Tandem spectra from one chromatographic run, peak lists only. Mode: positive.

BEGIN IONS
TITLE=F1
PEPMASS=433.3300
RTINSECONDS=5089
322.916 35
320.918 34
212.946 35
210.949 249
208.952 207
154.120 21
149.023 27
98.984 999
END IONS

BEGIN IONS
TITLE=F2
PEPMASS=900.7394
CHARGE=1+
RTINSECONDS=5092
885.286 73
883.909 399
883.130 672
882.296 170
872.406 74
869.854 115
864.909 128
854.843 127
849.334 56
843.795 61
842.830 80
841.848 308
840.951 413
839.803 62
838.997 154
827.538 53
826.757 73
815.876 289
813.767 68
812.805 53
809.973 65
801.154 52
796.621 100
785.463 97
770.823 77
768.579 71
742.769 59
715.720 134
713.940 92
683.478 53
677.631 70
644.655 84
603.759 109
601.688 160
504.577 70
184.067 999
END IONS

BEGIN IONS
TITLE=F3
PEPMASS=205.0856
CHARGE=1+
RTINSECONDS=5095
188.097 340
187.229 447
164.046 240
163.182 269
160.859 42
159.123 23
148.993 999
147.168 176
144.966 70
137.169 67
135.157 30
129.111 41
83.119 47
END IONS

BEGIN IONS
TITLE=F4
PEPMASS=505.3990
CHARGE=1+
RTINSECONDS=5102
497.202 131
496.380 68
488.442 263
487.454 999
482.111 49
477.576 52
470.570 76
469.434 94
461.505 96
459.485 37
449.682 45
447.309 233
446.372 75
445.370 257
444.489 56
433.300 37
431.324 65
428.674 34
427.426 32
421.249 65
417.278 164
416.258 42
415.281 51
403.300 56
401.690 33
363.087 43
361.122 51
355.206 38
343.171 59
303.376 39
283.132 96
281.211 30
225.102 32
206.168 35
199.240 31
193.161 30
END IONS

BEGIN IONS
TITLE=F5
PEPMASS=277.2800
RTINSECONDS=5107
260.146 21
259.250 112
235.223 22
221.236 41
219.016 24
217.168 27
203.175 26
146.895 24
146.128 999
132.173 323
END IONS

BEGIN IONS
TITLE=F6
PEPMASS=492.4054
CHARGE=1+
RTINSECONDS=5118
483.510 219
481.214 43
475.401 521
474.450 999
470.997 52
459.236 48
456.514 140
450.305 170
449.273 65
448.459 55
447.457 790
445.135 106
435.355 93
434.232 171
433.248 405
432.338 237
429.243 44
419.507 70
418.401 68
417.421 75
415.267 77
408.234 71
407.282 103
405.406 91
404.222 92
403.245 80
352.419 73
349.372 46
343.228 139
307.322 53
295.287 88
271.300 63
254.184 62
193.163 46
183.059 45
180.082 67
END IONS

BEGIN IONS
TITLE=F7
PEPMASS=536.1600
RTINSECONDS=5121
503.106 106
476.869 182
451.860 20
417.856 75
415.036 571
359.028 155
344.975 134
341.017 85
326.965 31
320.919 26
299.061 999
297.082 26
281.050 597
239.094 68
223.063 100
221.084 101
167.055 120
149.044 459
147.065 31
END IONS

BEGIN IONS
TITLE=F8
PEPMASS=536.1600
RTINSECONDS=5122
519.185 999
517.633 37
503.188 342
281.059 212
END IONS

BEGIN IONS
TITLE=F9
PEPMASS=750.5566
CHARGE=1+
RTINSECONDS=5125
734.924 72
733.683 329
732.731 999
731.988 139
719.718 108
716.498 69
715.815 192
714.667 108
707.571 85
706.550 145
693.431 70
692.556 229
691.593 153
690.642 338
676.564 97
674.691 147
665.529 87
663.536 71
660.967 106
656.529 73
632.727 100
628.818 90
626.644 402
609.663 228
580.212 70
431.270 108
422.387 71
392.275 218
390.285 462
387.272 317
366.331 69
364.337 437
359.413 99
335.230 78
184.922 85
184.035 141
END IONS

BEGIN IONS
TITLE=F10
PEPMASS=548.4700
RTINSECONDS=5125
530.521 794
460.781 592
412.295 618
399.809 543
363.147 625
341.799 573
287.756 616
234.200 648
137.004 613
133.086 999
120.995 807
109.101 825
106.895 632
END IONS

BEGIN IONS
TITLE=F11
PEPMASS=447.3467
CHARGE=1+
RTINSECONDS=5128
431.201 73
429.372 27
307.199 281
289.128 999
148.965 43
141.064 538
99.098 106
85.083 97
END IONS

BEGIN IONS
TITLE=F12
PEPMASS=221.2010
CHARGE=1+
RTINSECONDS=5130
221.200 999
193.121 6
192.161 14
179.106 6
177.047 6
165.054 7
160.926 12
151.122 8
137.059 6
END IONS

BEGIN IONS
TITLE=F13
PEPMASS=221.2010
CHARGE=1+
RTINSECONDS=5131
204.174 28
203.210 999
187.779 22
179.170 327
177.197 55
175.160 180
165.154 162
163.147 245
161.110 244
159.885 22
153.174 38
150.158 21
126.909 22
119.102 28
104.116 56
END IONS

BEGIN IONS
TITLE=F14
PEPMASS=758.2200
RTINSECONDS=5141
503.103 35
429.088 79
415.035 145
359.027 156
355.069 116
344.975 28
341.017 83
299.061 243
285.009 22
281.050 151
239.094 62
225.042 60
221.083 91
184.073 999
167.054 35
149.044 117
END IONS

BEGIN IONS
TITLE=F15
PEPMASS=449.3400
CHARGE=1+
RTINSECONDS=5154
440.961 30
433.213 104
432.421 181
431.423 999
430.414 29
421.509 57
408.434 29
393.279 27
391.277 266
389.409 175
387.435 55
365.320 43
361.298 82
351.345 34
337.351 28
335.076 48
331.358 52
329.359 28
319.337 44
309.292 149
308.263 172
305.314 27
299.299 47
291.262 363
290.177 630
289.251 289
288.071 36
249.206 33
237.265 27
235.294 50
142.997 115
142.101 240
141.123 398
99.072 54
86.077 90
85.110 41
END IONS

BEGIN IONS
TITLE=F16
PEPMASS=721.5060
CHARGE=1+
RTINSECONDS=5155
704.583 431
703.789 999
702.846 428
685.674 69
675.970 107
664.636 82
663.706 166
663.032 87
661.499 398
660.737 180
659.794 124
658.157 70
647.544 205
643.682 64
636.417 186
633.423 63
631.653 64
626.420 58
619.748 110
607.840 70
606.754 77
599.622 66
597.574 154
595.465 353
593.290 106
590.308 93
580.612 64
579.083 77
573.381 62
557.708 68
534.023 130
469.221 56
387.238 72
353.163 110
281.307 57
184.126 215
END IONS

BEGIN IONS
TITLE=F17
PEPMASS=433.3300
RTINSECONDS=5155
322.915 22
320.919 43
212.946 35
210.949 256
208.952 204
149.023 28
98.984 999
END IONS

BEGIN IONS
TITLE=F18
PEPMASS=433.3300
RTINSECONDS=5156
416.351 206
415.440 324
398.445 31
397.428 41
387.444 45
377.296 25
375.425 33
373.327 58
359.342 20
348.133 26
345.245 71
329.216 26
324.048 146
322.981 914
321.823 74
320.949 999
318.954 199
307.324 112
293.247 155
289.098 391
275.142 529
247.248 23
211.078 103
208.951 76
154.136 77
149.040 25
141.092 235
127.074 246
99.109 69
END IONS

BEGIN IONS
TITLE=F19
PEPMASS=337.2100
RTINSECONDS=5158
319.263 977
308.726 450
290.692 361
260.933 349
189.956 362
149.131 520
139.111 477
137.131 517
123.116 633
121.101 434
109.101 999
107.085 492
106.911 376
99.080 348
95.086 929
END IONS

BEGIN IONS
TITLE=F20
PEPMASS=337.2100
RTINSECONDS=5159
320.262 169
319.274 999
310.144 34
301.360 141
295.203 91
292.258 26
291.358 79
281.275 25
280.336 27
279.207 138
278.210 29
277.236 192
275.264 27
273.322 24
263.294 34
262.306 24
253.246 45
252.287 23
249.868 24
249.237 72
239.234 83
238.230 71
237.259 31
235.236 29
227.286 28
210.174 26
207.174 24
192.912 21
191.223 29
182.219 40
179.163 86
166.161 21
163.129 34
151.097 25
END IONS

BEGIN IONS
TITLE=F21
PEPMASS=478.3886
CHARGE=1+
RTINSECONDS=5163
460.228 39
437.521 29
421.106 34
419.852 999
418.860 48
360.837 364
340.912 34
322.913 272
304.903 98
263.900 69
261.110 36
184.088 38
182.893 26
167.993 76
143.183 32
124.880 32
123.116 42
117.137 27
109.101 50
108.974 29
102.128 79
END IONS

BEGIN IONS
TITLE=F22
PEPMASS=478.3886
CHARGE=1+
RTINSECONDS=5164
469.700 107
461.357 726
460.480 999
459.783 277
453.113 49
444.232 49
443.505 124
442.465 59
437.205 97
436.238 68
435.376 64
434.521 85
433.407 112
422.516 49
421.339 101
420.435 196
419.427 164
418.205 199
415.000 56
407.315 44
404.394 63
403.288 45
391.421 48
390.244 149
377.421 87
376.271 51
370.876 75
343.233 59
330.241 45
322.361 55
320.272 71
285.248 59
277.293 75
267.174 80
183.123 58
123.101 64
END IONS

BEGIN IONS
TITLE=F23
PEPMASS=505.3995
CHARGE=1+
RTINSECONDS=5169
497.223 270
489.269 73
488.478 152
487.458 999
482.544 41
477.494 41
475.226 101
469.560 44
463.311 36
459.517 52
458.374 42
450.240 54
448.350 81
447.386 170
445.320 252
430.899 55
429.280 50
428.395 86
420.964 89
419.322 38
418.304 65
417.301 151
405.316 70
375.454 50
365.403 54
355.138 39
351.389 48
343.211 69
283.067 76
282.107 42
281.129 214
271.175 40
251.211 50
249.242 77
221.113 82
137.098 36
END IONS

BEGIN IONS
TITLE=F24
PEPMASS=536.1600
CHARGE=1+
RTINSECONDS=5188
503.105 31
476.869 105
417.856 96
415.035 476
359.027 161
358.844 21
355.069 24
344.975 203
341.017 79
326.964 47
320.918 29
299.061 999
281.050 586
239.094 65
225.042 39
223.063 104
221.083 106
167.055 149
149.044 510
147.065 28
END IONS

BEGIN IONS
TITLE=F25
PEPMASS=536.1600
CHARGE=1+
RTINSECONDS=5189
519.167 999
517.582 31
503.161 355
281.049 185
END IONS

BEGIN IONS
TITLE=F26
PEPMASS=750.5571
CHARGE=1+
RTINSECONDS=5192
733.626 320
732.665 999
731.658 118
728.177 61
718.219 72
715.681 58
714.823 74
707.769 118
704.323 119
692.542 202
690.929 187
689.666 83
678.631 67
674.570 51
673.938 62
665.385 170
663.706 83
652.719 92
648.942 61
627.700 54
626.782 317
609.697 218
604.702 82
600.648 46
579.712 77
523.428 72
522.537 76
506.444 55
491.291 58
392.427 127
390.454 324
387.302 275
365.387 115
364.374 599
361.382 135
184.077 56
END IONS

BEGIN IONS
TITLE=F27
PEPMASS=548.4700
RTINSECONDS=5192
544.908 410
542.610 439
542.119 429
458.268 506
370.796 386
306.145 585
289.140 477
268.330 341
241.878 507
159.822 412
157.030 392
133.086 712
123.116 999
110.042 372
109.101 501
91.962 380
END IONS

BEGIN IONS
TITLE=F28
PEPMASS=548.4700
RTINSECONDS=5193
540.252 61
532.309 79
531.461 604
530.594 999
529.706 50
513.447 75
506.508 67
505.310 48
504.445 97
492.460 49
490.429 108
489.421 224
488.424 233
476.472 76
475.526 612
474.367 107
471.332 209
464.276 76
463.531 133
461.773 131
460.653 95
457.360 54
436.355 63
431.525 63
419.709 71
418.377 82
408.489 61
405.473 62
380.380 82
379.458 84
362.335 62
358.393 59
321.189 62
295.176 48
282.284 55
253.315 62
END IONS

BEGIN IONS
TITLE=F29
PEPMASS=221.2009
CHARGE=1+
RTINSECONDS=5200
221.198 373
204.221 101
203.075 999
201.147 32
193.171 132
187.170 44
185.194 65
179.175 103
177.187 61
175.152 141
165.043 140
161.136 331
151.187 118
145.189 24
136.111 68
127.154 70
122.917 89
119.102 47
99.083 52
95.059 26
85.061 45
83.043 26
END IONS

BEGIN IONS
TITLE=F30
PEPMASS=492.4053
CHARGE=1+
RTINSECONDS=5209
483.781 72
475.381 503
474.385 999
464.721 57
457.410 127
456.433 156
450.344 210
449.151 80
448.371 74
447.438 863
446.785 253
436.204 49
435.332 41
434.452 160
433.408 179
432.224 307
430.295 63
429.440 84
419.388 110
418.340 50
417.282 63
407.332 204
404.897 144
401.453 38
388.302 50
371.335 59
363.145 39
360.892 68
357.201 43
346.270 83
343.212 61
337.242 58
329.347 48
325.336 114
314.381 39
224.274 45
END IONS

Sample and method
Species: Homo sapiens
Acquired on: LTQ Orbitrap Velos
Sample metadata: method: lipidomics LC-MS/MS, HSST3 column, positive mode; treatment: icMERS-CoV infection; material: primary lung fibroblasts; time: 24 h
Title: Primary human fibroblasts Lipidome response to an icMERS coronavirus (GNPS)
